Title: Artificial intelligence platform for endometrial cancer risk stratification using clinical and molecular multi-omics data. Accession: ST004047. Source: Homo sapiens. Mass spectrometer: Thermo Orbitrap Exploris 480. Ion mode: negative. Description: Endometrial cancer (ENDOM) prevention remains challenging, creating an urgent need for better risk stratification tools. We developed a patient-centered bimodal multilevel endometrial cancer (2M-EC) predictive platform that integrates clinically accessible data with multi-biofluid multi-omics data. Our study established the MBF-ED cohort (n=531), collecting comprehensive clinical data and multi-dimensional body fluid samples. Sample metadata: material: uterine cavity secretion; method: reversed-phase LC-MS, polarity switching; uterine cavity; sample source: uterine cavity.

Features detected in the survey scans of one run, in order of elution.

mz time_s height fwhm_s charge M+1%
724.325 281 6.9e5 3 2 56
838.937 282 1.3e6 3 2 77
83.025 282 9.2e5 27 - -
242.140 282 1.4e6 4 - -
663.839 283 1.5e6 4 2 61
542.283 283 6.9e5 3 1 25
164.072 283 5.8e5 5 - -
806.818 284 2.7e6 5 2 80
1101.090 284 5.9e5 4 2 138
313.081 284 5.9e5 5 - -
817.809 284 5.7e5 5 2 78
449.204 284 5.4e5 4 1 24
917.940 284 5.2e5 3 2 110
777.882 284 2.0e6 3 2 72
340.188 284 6.7e5 4 - -
163.040 284 5.4e5 6 - -
96.970 285 1.5e6 5 - -
391.571 285 1.3e6 11 - -
177.067 285 5.9e5 3 - -
1098.576 286 2.0e6 4 2 130
724.721 286 1.7e6 4 3 139
851.387 286 1.1e6 5 2 97
784.149 286 6.8e5 13 1 37
236.093 286 4.9e6 4 1 13
116.972 287 1.1e6 27 - -
92.928 287 1.0e6 3 - -
546.297 287 7.5e5 5 2 65
94.925 287 6.9e5 5 - -
217.108 287 6.5e5 5 - -
210.077 288 2.3e6 4 1 11
360.646 288 1.7e6 4 2 44
414.203 288 6.9e5 4 - -
722.300 288 1.3e6 4 1 39
240.124 288 7.1e5 4 - -
274.112 289 3.5e6 4 1 13
196.134 289 2.1e6 4 1 14
296.094 289 1.3e6 4 - -
448.676 289 1.2e6 4 2 53
83.025 289 1.0e6 12 - -
586.346 289 9.7e5 3 1 29
280.993 289 5.8e5 4 - -
796.803 290 2.0e6 4 2 90
516.213 290 1.7e6 3 3 63
86.092 290 1.6e6 4 - -
86.148 290 1.3e6 4 - -
612.745 290 1.3e6 5 2 53
763.063 290 9.1e5 3 3 87
1145.098 290 8.0e5 4 2 123
939.137 290 7.0e5 4 3 135
793.797 290 6.7e5 3 2 74
282.991 290 6.2e5 3 - -
532.197 290 5.1e5 4 - -
96.970 290 1.7e6 5 - -
103.040 290 1.2e6 9 - -
635.268 290 6.0e5 5 1 30
245.093 290 5.7e5 5 - -
438.681 290 5.6e5 4 2 37
453.679 292 4.5e6 5 2 46
843.371 292 2.7e6 4 2 91
464.669 292 8.1e5 5 2 56
563.210 292 7.0e5 5 2 63
854.361 292 5.2e5 3 2 97
613.320 292 8.3e5 4 1 28
1094.592 293 1.5e6 5 2 127
137.024 293 1.4e6 10 1 12
217.108 293 1.4e6 3 - -
286.070 293 1.1e6 5 - -
595.753 293 7.4e5 5 2 64
226.048 293 5.7e5 5 - -
96.970 294 1.8e6 5 - -
213.964 294 1.3e6 7 - -
825.365 294 1.2e6 5 2 86
663.311 294 9.1e5 3 2 69
111.082 294 6.8e5 5 - -
176.072 294 5.3e5 5 - -
369.155 294 4.4e6 5 1 19
195.064 294 1.5e6 4 - -
103.040 295 1.1e6 3 - -
1052.544 295 7.1e5 3 3 139
490.781 296 1.7e6 4 2 50
675.312 296 1.1e6 3 2 80
313.119 296 5.5e5 6 - -
860.884 296 1.5e6 3 2 94
83.025 296 9.1e5 3 - -
275.104 296 5.8e5 4 - -
177.067 296 5.3e5 3 - -
306.076 297 2.0e6 12 1 11
759.368 298 1.3e6 5 1 48
220.061 298 1.4e6 5 1 15
254.067 298 1.2e6 4 1 12
689.808 298 5.2e5 4 2 70
606.289 299 1.6e6 3 2 59
839.100 299 1.2e6 3 3 145
777.378 299 6.3e5 3 1 50
203.002 300 1.9e6 9 1 9
159.103 300 1.7e6 4 1 12
558.765 300 9.8e5 3 2 56
141.092 300 8.0e5 4 - -
198.114 300 7.6e5 4 - -
763.363 300 5.6e5 3 2 72
